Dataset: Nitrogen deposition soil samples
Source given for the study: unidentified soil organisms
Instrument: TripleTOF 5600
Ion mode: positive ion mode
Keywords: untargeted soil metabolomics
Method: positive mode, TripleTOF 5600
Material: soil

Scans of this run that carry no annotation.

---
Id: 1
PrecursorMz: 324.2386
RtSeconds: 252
Mz: [46.068,149.025,306.211,324.234]
intensity: [100.00,31.30,4.99,15.39]

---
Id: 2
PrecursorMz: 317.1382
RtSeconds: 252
Mz: [46.071,84.962,86.097,91.058,93.073,95.052,106.075,107.047,107.085,109.069,213.062,229.125,257.120,271.085]
intensity: [16.84,100.00,83.44,17.76,17.94,24.19,25.55,25.66,25.68,25.90,27.17,37.55,29.84,40.84]

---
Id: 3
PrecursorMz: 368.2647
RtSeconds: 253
Mz: [46.069,77.038,84.958,89.060,98.062,101.060,121.093,147.043,173.095,192.873,205.125,248.924,276.097,368.267]
intensity: [100.00,8.56,17.98,9.21,19.32,88.28,42.94,17.75,25.68,20.32,27.95,23.10,8.11,79.59]

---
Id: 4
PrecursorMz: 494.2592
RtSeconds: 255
Mz: [46.069,80.053,155.075,191.084,234.150,271.138,277.121,414.097,437.132,494.262]
intensity: [69.19,5.36,7.47,33.15,9.18,39.50,9.99,48.83,50.15,100.00]

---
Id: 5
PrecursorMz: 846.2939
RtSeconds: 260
Mz: [147.040,173.052,177.053,251.096,251.111,393.118,397.113,397.137,569.164,599.140,811.250,811.285]
intensity: [11.73,4.24,34.33,10.22,15.33,12.78,12.85,38.55,100.00,71.04,78.08,41.33]

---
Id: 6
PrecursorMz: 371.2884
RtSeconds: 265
Mz: [57.074,73.047,105.071,123.080,147.064,235.070,248.990,250.964,265.021,266.999,273.180,281.049,308.228,355.069]
intensity: [5.50,58.35,6.63,5.38,5.88,7.44,19.14,30.76,7.90,100.00,5.35,12.20,11.36,54.69]

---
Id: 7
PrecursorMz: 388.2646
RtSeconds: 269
Mz: [46.070,73.047,101.060,129.058,266.997,335.216,355.075]
intensity: [5.19,19.62,15.38,34.77,100.00,28.00,28.83]

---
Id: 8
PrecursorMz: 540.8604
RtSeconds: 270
Mz: [72.083,86.097,129.103,171.151,185.126,185.162,199.144,213.158,270.171,394.236,491.315,495.331,523.229,532.344]
intensity: [100.00,63.13,52.68,54.58,35.74,44.17,34.89,49.65,55.88,42.97,41.12,34.39,42.42,42.80]

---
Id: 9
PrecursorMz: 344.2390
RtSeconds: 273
Mz: [98.982,221.107,222.116,237.138,258.123,291.193,299.156,300.160,301.167,313.166,314.168,327.203,328.179,329.190]
intensity: [9.74,12.20,7.53,20.42,14.20,10.77,13.43,13.68,13.15,10.06,11.19,9.71,100.00,50.28]

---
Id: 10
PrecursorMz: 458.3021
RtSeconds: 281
Mz: [83.051,95.047,109.102,133.103,145.108,205.102,356.131,405.256,423.240,440.287]
intensity: [60.36,96.85,34.59,57.30,19.94,23.71,93.70,100.00,34.07,69.47]

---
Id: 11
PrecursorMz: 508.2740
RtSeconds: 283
Mz: [46.069,69.036,155.071,173.080,205.109,225.125,253.127,259.119,377.180,377.196,508.271]
intensity: [15.61,8.87,4.09,6.48,7.06,7.40,2.61,31.74,15.95,3.19,100.00]

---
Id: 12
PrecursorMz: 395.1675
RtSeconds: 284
Mz: [109.102,395.165]
intensity: [1.02,100.00]

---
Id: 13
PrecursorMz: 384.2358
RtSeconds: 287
Mz: [46.067,69.032,93.070,99.050,105.069,114.068,123.079,137.061,149.028,311.050]
intensity: [42.55,23.17,20.18,55.47,100.00,14.88,15.46,16.32,85.11,73.73]

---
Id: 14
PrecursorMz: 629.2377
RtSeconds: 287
Mz: [91.055,121.064,342.210]
intensity: [7.45,100.00,11.55]

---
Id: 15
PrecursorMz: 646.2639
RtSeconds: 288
Mz: [121.065,177.052,315.124,353.115,491.168,629.222]
intensity: [100.00,8.98,8.46,7.84,10.13,13.95]

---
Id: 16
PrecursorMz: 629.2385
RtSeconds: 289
Mz: [91.050,121.066,351.075,382.201,594.296]
intensity: [6.15,100.00,8.06,6.30,7.86]

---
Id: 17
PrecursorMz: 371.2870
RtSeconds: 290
Mz: [73.048,129.054,133.019,147.067,207.035,248.985,250.970,265.017,267.000,281.048,355.067]
intensity: [50.05,4.08,4.14,8.72,11.63,17.02,25.61,10.24,100.00,23.35,79.25]

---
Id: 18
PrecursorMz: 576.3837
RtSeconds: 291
Mz: [110.069,178.135,199.176,234.124,251.149,277.199,332.204,364.228,378.220,463.290,463.310,548.371,548.394,576.380]
intensity: [14.93,12.25,3.88,7.02,21.09,9.17,8.36,8.76,7.14,6.92,11.85,6.45,9.67,100.00]

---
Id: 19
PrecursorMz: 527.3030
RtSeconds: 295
Mz: [95.085,119.084,131.086,159.121,163.075,169.088,185.094,227.179,473.267,491.247,509.300,509.318]
intensity: [10.80,24.17,25.36,27.96,42.45,28.82,45.21,16.70,48.21,98.23,100.00,74.99]

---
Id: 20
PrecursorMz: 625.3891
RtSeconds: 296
Mz: [209.125,322.226,476.289,494.294,562.360,589.358,589.383,607.354,607.383,607.409]
intensity: [57.28,10.41,8.44,8.59,4.58,89.11,18.76,19.04,100.00,7.14]

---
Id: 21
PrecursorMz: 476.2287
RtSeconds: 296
Mz: [136.114,137.058,147.048,177.061,179.072,215.072,306.085,307.102,321.121,339.114,339.130,357.135,441.195,476.227]
intensity: [12.10,33.40,15.72,13.81,81.54,57.08,13.61,100.00,44.17,31.05,23.89,41.67,54.49,22.64]

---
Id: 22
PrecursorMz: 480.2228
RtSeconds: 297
Mz: [179.065,202.217,237.165,311.092,343.118,409.255,462.284]
intensity: [5.69,22.17,6.55,100.00,10.50,17.20,12.19]

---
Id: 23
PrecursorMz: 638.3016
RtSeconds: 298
Mz: [69.034,155.069,173.082,229.121,241.105,259.114,259.131,277.124,345.161,363.174,431.182,535.240,621.260,638.292]
intensity: [42.97,100.00,39.40,8.24,52.83,26.29,8.76,20.40,17.70,25.93,22.61,34.64,6.79,72.22]

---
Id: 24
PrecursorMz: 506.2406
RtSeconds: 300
Mz: [107.047,136.048,148.052,151.107,179.074,195.038,207.065,215.131,327.166,337.105,337.119,337.141,369.131,471.256]
intensity: [15.03,8.47,35.35,4.46,24.29,30.42,83.59,5.33,19.70,26.66,100.00,20.00,97.66,70.95]

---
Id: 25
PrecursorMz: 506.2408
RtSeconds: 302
Mz: [145.025,162.067,179.069,191.065,195.035,207.067,209.082,337.107,369.128,369.143,399.143,407.221,453.301,471.270]
intensity: [8.20,6.50,26.20,14.11,9.51,39.18,19.69,100.00,16.35,14.72,10.20,10.30,14.49,11.08]

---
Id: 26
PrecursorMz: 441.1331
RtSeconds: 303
Mz: [240.020,261.097,321.097,348.119,349.115,352.145,397.144,441.138]
intensity: [5.03,10.49,19.25,6.06,16.17,30.47,100.00,45.36]

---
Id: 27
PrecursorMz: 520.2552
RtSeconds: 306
Mz: [211.135,263.113,276.087,281.051,282.043,291.101,323.128,336.098,383.161,467.304,485.250,485.279,485.294,520.256]
intensity: [12.55,37.33,12.74,38.60,19.32,36.01,100.00,14.06,24.40,12.44,21.13,12.68,48.61,26.25]

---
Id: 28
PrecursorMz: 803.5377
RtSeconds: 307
Mz: [215.138,261.163,344.196,399.299,457.263,508.349,529.315,556.340,574.363,673.404,673.432,786.492,786.520,803.539]
intensity: [8.67,9.19,15.60,5.45,10.69,7.18,6.27,4.82,39.77,11.80,18.87,6.37,24.48,100.00]

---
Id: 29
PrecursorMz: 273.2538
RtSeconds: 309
Mz: [46.070,67.057,79.058,81.070,95.084,97.099,109.099,175.151]
intensity: [100.00,24.25,23.40,41.23,6.42,38.90,51.55,60.97]

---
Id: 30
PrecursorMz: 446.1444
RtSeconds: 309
Mz: [163.110,385.081,385.100,387.189,429.123,429.144]
intensity: [7.26,27.91,8.37,22.39,100.00,11.79]

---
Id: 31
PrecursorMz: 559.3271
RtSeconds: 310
Mz: [72.082,296.266,332.215,550.311,559.319]
intensity: [3.12,9.49,16.75,12.94,100.00]

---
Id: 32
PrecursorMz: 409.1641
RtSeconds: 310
Mz: [80.052,107.049,121.064,133.063,134.067,135.078,147.072,148.083,164.086,181.085,182.085,182.098,227.142,293.120]
intensity: [26.98,70.19,24.89,100.00,82.89,17.52,18.28,55.04,19.31,20.29,40.69,20.34,11.36,51.60]

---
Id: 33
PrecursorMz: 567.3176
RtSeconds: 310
Mz: [86.092,86.100,298.097,324.184,325.196,401.740,437.284,504.276,524.288,536.782,545.817,559.302,559.330,567.311]
intensity: [1.26,5.65,3.51,1.22,2.44,2.71,6.37,4.56,4.65,7.85,1.58,8.01,9.60,100.00]

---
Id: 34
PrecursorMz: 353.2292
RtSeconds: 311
Mz: [77.037,179.089,223.082,290.208]
intensity: [34.37,52.37,29.23,100.00]

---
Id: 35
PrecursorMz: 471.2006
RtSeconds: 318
Mz: [167.068,197.130,249.086,259.073,287.066,289.087,291.100,304.069,305.080,306.101,319.093,337.108,351.123,369.128]
intensity: [33.81,23.51,23.12,38.75,17.72,16.02,32.13,29.20,32.91,25.63,54.00,66.94,100.00,18.09]

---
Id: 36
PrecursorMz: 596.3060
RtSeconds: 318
Mz: [85.065,131.045,137.057,147.043,161.060,179.067,269.004,307.095,317.134,325.107,409.171,441.171,441.189,441.210]
intensity: [24.54,28.76,60.55,30.47,39.38,33.62,29.08,31.08,100.00,53.27,53.81,24.83,46.56,27.93]

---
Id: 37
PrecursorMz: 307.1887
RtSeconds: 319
Mz: [43.021,56.967,67.056,69.071,80.049,91.055,121.100,159.080,289.180]
intensity: [12.86,22.19,24.08,8.14,8.77,18.70,43.13,49.43,100.00]

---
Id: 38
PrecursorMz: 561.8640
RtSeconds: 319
Mz: [72.083,86.096,111.043,155.069,173.080,227.133,258.141,283.153,284.169,284.200,345.151,455.794,545.255,561.857]
intensity: [7.89,18.59,9.78,16.06,50.24,16.33,6.63,6.95,6.96,22.62,26.83,23.13,100.00,17.13]

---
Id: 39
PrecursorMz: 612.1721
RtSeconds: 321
Mz: [149.021,193.048,237.074,266.998,281.051,355.070,357.072,385.090,429.116,533.098,577.135,577.359,594.267,612.179]
intensity: [25.76,56.15,40.06,16.28,19.49,25.83,38.45,46.31,53.96,15.34,100.00,23.95,15.19,60.60]

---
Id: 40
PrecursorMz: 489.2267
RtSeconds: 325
Mz: [80.051,105.071,119.050,121.064,249.112,489.221]
intensity: [5.63,100.00,11.98,4.64,14.28,8.53]

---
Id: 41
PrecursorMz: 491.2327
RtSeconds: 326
Mz: [83.049,85.031,105.070,106.074,107.077,111.042,119.048,120.051,121.063,122.072,249.117,250.115,264.087,445.092]
intensity: [4.32,4.04,100.00,38.87,7.55,4.61,11.15,9.19,13.24,10.08,6.91,5.77,4.74,9.23]

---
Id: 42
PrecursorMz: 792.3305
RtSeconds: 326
Mz: [105.071,106.074,121.065,147.064,267.120,268.125,346.124,387.180,388.183,389.186,404.206,405.210,406.153,406.213]
intensity: [46.04,18.58,16.15,5.35,13.22,11.47,6.04,68.26,100.00,72.85,18.36,24.71,11.38,19.25]

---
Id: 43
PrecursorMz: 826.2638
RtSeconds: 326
Mz: [105.069,260.014,268.124,290.021,380.058,387.177,388.182,389.185,410.081,440.089,440.294,458.106,706.215,826.263]
intensity: [21.28,13.13,11.85,15.41,12.35,31.15,16.04,23.21,21.98,46.51,11.40,17.43,31.27,100.00]

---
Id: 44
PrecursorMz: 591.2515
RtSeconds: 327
Mz: [105.069,111.079,121.063,136.037,154.054,158.050,169.034,218.078,229.057,241.057,338.130,338.145,387.186,398.158]
intensity: [35.30,11.68,4.53,12.93,13.76,100.00,10.71,66.94,25.17,8.61,15.21,15.15,10.90,22.12]

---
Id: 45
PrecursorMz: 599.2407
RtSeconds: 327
Mz: [105.071,144.026,166.040,185.010,226.068,257.033,286.093,305.068,346.122,377.071,406.150,406.659,425.128,497.160]
intensity: [35.84,10.97,22.89,14.11,47.83,11.47,65.82,12.55,72.95,7.70,100.00,29.03,31.57,17.09]

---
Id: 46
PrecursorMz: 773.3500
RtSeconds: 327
Mz: [105.070,121.065,166.040,203.106,249.110,267.125,369.170,383.147,387.180,398.232,398.253,406.143,409.171,489.219]
intensity: [67.29,14.16,7.49,8.28,19.30,22.12,24.76,6.32,63.18,13.54,6.50,6.51,7.84,100.00]

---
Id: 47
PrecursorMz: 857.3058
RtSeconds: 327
Mz: [425.134,471.134,811.285,811.319]
intensity: [12.06,100.00,11.76,7.66]

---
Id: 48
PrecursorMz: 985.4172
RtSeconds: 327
Mz: [226.062,286.091,346.127,387.170,406.153,406.652,425.119,425.144,471.133,599.201,599.237,599.270,599.731,599.755]
intensity: [5.36,21.06,49.54,7.01,100.00,30.47,12.85,11.00,34.81,4.36,85.74,10.91,48.00,12.00]

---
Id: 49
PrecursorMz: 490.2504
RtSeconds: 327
Mz: [105.070,106.073,119.050,120.053,249.115,250.118]
intensity: [100.00,37.26,10.07,5.08,5.55,5.94]

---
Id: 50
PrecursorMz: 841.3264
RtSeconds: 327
Mz: [215.040,335.098,409.161,410.166,455.153,455.182,455.230,675.266,795.266,795.319,806.477,841.317]
intensity: [13.95,41.80,9.17,4.59,100.00,11.11,12.57,4.71,5.75,84.33,5.15,17.09]

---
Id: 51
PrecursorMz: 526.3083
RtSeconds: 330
Mz: [72.083,120.081,136.076,219.146,235.143,247.144,263.141,283.142,311.138,346.210,362.208,410.212,481.275,509.274]
intensity: [15.01,25.90,37.13,33.06,23.40,37.43,26.20,55.52,45.87,24.38,18.20,46.75,49.22,100.00]

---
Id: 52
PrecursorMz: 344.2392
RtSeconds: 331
Mz: [79.054,80.974,93.074,95.084,98.985,119.089,135.083,174.989,177.121,250.998,263.198,291.203,327.001,327.063]
intensity: [8.87,13.48,9.63,12.16,100.00,10.89,14.50,34.67,9.96,49.41,20.24,8.51,13.54,18.05]

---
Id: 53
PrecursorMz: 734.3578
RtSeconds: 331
Mz: [105.070,173.083,313.235,345.151,373.171,373.196,387.181,404.200,409.171,517.221,717.300,717.336,717.412,734.357]
intensity: [17.14,23.38,7.89,31.05,6.46,31.23,55.91,15.69,6.76,10.14,16.42,100.00,14.93,45.31]

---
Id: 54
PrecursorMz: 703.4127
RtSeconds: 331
Mz: [229.117,265.125,387.167,392.176,409.161,421.265,559.298,604.344,643.237,658.412,686.441]
intensity: [9.66,5.19,12.55,30.00,100.00,13.10,15.09,19.60,28.32,47.05,16.71]

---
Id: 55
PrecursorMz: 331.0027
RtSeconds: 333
Mz: [80.974,91.064,95.091,98.985,105.065,121.063,133.065,134.072,163.075,164.077,174.994,176.992]
intensity: [12.29,4.50,5.74,100.00,7.24,10.26,15.21,6.30,5.96,8.42,6.17,13.42]

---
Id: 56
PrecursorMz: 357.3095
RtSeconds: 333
Mz: [46.068,81.034,93.072,98.985,105.071,133.099,135.112,163.147,277.215,294.233,294.247]
intensity: [24.22,5.85,21.96,4.85,6.67,15.00,7.56,12.46,100.00,8.37,16.74]

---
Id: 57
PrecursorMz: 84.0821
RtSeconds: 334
Mz: [41.041,42.036,43.058,57.935]
intensity: [14.88,100.00,17.31,5.17]

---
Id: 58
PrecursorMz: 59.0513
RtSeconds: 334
Mz: [41.040,42.014,43.021,44.027,59.050]
intensity: [6.73,7.41,100.00,7.84,10.38]

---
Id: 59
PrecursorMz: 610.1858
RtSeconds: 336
Mz: [73.049,221.081,266.999,281.049,355.046,355.071,610.187]
intensity: [4.40,6.59,32.57,16.09,5.56,77.59,100.00]

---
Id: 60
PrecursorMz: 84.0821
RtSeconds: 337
Mz: [41.043,42.037,43.057]
intensity: [24.06,100.00,13.49]

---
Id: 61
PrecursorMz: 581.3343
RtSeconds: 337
Mz: [251.090,521.161,581.343]
intensity: [5.48,23.67,100.00]

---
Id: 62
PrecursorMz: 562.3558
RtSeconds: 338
Mz: [86.098,115.084,173.077,248.080,291.101,323.126,369.275,425.192,458.260,464.312,465.356,523.333,545.262,545.321]
intensity: [27.83,21.08,25.85,26.07,35.30,100.00,15.91,38.40,17.71,17.83,17.85,14.20,89.36,14.49]

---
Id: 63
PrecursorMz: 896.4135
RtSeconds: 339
Mz: [155.071,241.106,259.120,327.145,345.146,363.159,431.175,431.201,449.190,517.233,535.222,603.258,879.372,896.423]
intensity: [42.13,34.15,19.93,15.99,28.63,18.53,11.02,12.80,15.93,10.05,14.32,24.97,26.22,100.00]

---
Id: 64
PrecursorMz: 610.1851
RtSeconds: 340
Mz: [73.051,162.067,221.080,266.995,267.005,281.049,281.064,326.974,355.067,371.109,400.982]
intensity: [5.07,5.66,35.13,22.91,12.12,21.13,7.46,8.04,100.00,14.28,26.73]

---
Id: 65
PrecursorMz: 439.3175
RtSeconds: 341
Mz: [119.086,145.100,147.114,151.024,171.116,199.142,219.123,267.208,277.207,299.196,367.262,421.241,421.291,439.318]
intensity: [23.51,22.24,22.40,15.14,24.16,34.74,13.67,15.10,15.37,26.61,17.70,18.96,25.27,100.00]

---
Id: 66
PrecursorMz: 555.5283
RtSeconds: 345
Mz: [274.272,282.260]
intensity: [4.14,100.00]

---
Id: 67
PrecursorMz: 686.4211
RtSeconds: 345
Mz: [256.266,274.272,318.296,409.235,423.253,522.322,522.335,575.382,641.394,686.417]
intensity: [10.49,36.18,81.74,13.26,31.47,4.99,14.98,10.48,49.78,100.00]

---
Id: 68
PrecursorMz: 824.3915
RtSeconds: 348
Mz: [69.035,155.070,241.114,259.112,274.268,327.147,345.155,377.178,438.199,463.223,517.221,603.291,807.386,824.379]
intensity: [8.52,37.67,15.19,13.06,9.09,15.10,17.72,6.95,6.99,7.70,11.40,14.06,8.81,100.00]

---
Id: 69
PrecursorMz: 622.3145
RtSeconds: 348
Mz: [229.087,274.272,293.212,319.089,339.189,351.112,351.133,368.133,383.148,485.206,485.230]
intensity: [8.73,17.91,12.34,10.30,10.62,5.40,5.40,5.53,100.00,19.06,52.39]

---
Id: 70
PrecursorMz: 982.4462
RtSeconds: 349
Mz: [155.069,173.083,241.108,259.115,327.141,345.153,413.185,431.188,517.226,603.266,621.266,879.395,965.434,982.433]
intensity: [9.44,3.67,11.83,6.29,7.35,13.21,5.68,6.06,11.84,10.22,6.33,4.14,7.10,100.00]

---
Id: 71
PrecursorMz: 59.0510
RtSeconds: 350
Mz: [42.011,42.019,43.020,53.005]
intensity: [6.97,9.17,100.00,6.31]

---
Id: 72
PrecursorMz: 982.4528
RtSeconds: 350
Mz: [69.035,155.073,241.106,259.112,327.140,345.156,363.163,413.193,431.191,517.226,603.274,689.311,843.360,982.456]
intensity: [11.72,52.57,35.85,19.46,20.04,52.40,19.21,12.29,39.75,22.91,9.90,47.63,5.85,100.00]

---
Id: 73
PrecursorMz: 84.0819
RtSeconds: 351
Mz: [42.038,43.058]
intensity: [100.00,13.73]

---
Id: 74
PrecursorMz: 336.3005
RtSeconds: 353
Mz: [58.067,86.062,88.077,89.081,163.117,216.887,242.245,243.256,244.258,288.272,318.294,336.300]
intensity: [2.27,4.14,22.99,11.95,3.81,2.19,23.18,17.42,48.88,30.35,5.31,100.00]

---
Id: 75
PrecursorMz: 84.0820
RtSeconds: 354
Mz: [41.028,41.042,42.037,43.057]
intensity: [5.77,23.73,100.00,14.17]

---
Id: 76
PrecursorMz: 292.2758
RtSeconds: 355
Mz: [69.072,74.062,79.057,88.077,89.080,90.079,105.068,118.088,122.082,242.244,243.249,244.254,274.272,292.275]
intensity: [2.66,2.30,2.52,17.94,7.20,4.90,2.37,4.26,2.56,5.55,11.41,46.73,3.54,100.00]

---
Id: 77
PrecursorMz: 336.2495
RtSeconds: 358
Mz: [243.243]
intensity: [100.00]

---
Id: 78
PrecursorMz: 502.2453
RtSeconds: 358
Mz: [88.075,119.087,137.059,161.062,188.160,231.081,237.078,263.101,291.101,291.125,323.131,351.125,438.307]
intensity: [23.32,7.14,12.24,18.25,7.17,7.95,8.05,4.24,100.00,8.92,63.43,9.80,43.80]

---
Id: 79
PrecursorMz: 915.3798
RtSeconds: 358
Mz: [500.158,639.256,811.375,915.382]
intensity: [2.17,9.20,8.29,100.00]

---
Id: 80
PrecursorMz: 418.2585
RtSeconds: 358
Mz: [46.070,91.055,101.060,119.084,120.089,121.089,129.059,133.064,184.029,201.108,370.184]
intensity: [22.33,8.97,9.45,30.64,100.00,5.17,21.36,5.42,12.76,29.98,36.18]

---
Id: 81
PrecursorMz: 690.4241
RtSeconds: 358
Mz: [119.082,251.136,267.187,276.237,312.233,415.219,556.322,628.372,655.369,655.402,673.383]
intensity: [6.13,8.91,9.19,4.67,7.45,17.19,4.97,7.05,10.80,32.40,100.00]

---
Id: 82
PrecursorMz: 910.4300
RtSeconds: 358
Mz: [69.035,119.084,155.070,241.111,259.116,327.149,345.156,415.218,416.208,495.252,517.227,775.349,893.391,910.426]
intensity: [5.83,5.57,16.25,15.86,6.16,6.92,7.11,13.65,7.81,11.36,18.86,5.33,7.63,100.00]

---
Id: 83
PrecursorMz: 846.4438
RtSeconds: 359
Mz: [119.086,135.081,281.139,415.211,432.238]
intensity: [25.46,7.78,10.49,100.00,23.66]

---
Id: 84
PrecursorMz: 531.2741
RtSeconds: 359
Mz: [91.056,119.086,133.066,263.128,397.201,531.273]
intensity: [4.05,100.00,11.88,8.15,4.29,16.21]

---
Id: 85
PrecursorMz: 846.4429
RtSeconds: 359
Mz: [119.086,135.081,281.138,415.210,416.221,432.237]
intensity: [25.05,8.36,11.22,100.00,13.00,23.13]

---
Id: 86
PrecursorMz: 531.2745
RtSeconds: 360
Mz: [119.086,133.065,263.128,531.273]
intensity: [100.00,15.47,11.30,15.11]

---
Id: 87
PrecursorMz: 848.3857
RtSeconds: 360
Mz: [119.086,120.090,135.081,281.140,282.142,415.213,416.215,417.218,432.236,433.241,434.185,434.244]
intensity: [36.25,18.04,8.64,7.57,5.99,40.53,100.00,57.96,12.88,24.30,5.56,14.32]

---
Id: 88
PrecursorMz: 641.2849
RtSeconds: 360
Mz: [119.085,144.026,166.038,227.083,233.075,300.110,319.089,367.147,434.183,434.686,453.162,454.140,525.190,641.290]
intensity: [35.74,8.93,31.98,12.52,55.71,87.21,7.29,73.49,100.00,32.47,27.81,13.40,8.18,10.33]

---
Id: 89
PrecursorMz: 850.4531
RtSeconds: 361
Mz: [119.087,120.091,415.214,416.215,417.212,417.229,418.219,419.220,435.249,437.192]
intensity: [12.44,6.94,10.17,10.89,8.92,4.73,12.63,5.29,4.85,100.00]

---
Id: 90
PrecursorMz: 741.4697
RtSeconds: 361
Mz: [119.087,135.081,275.200,281.136,292.224,293.214,310.230,310.238,327.187,415.204,432.223,437.192,453.165,695.363]
intensity: [39.89,10.80,16.15,7.42,85.79,9.05,9.36,7.78,6.40,100.00,5.52,5.55,11.30,31.52]

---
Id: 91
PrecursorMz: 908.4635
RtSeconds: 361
Mz: [80.051,119.085,415.211,417.210,494.252]
intensity: [16.43,11.55,61.52,4.34,100.00]
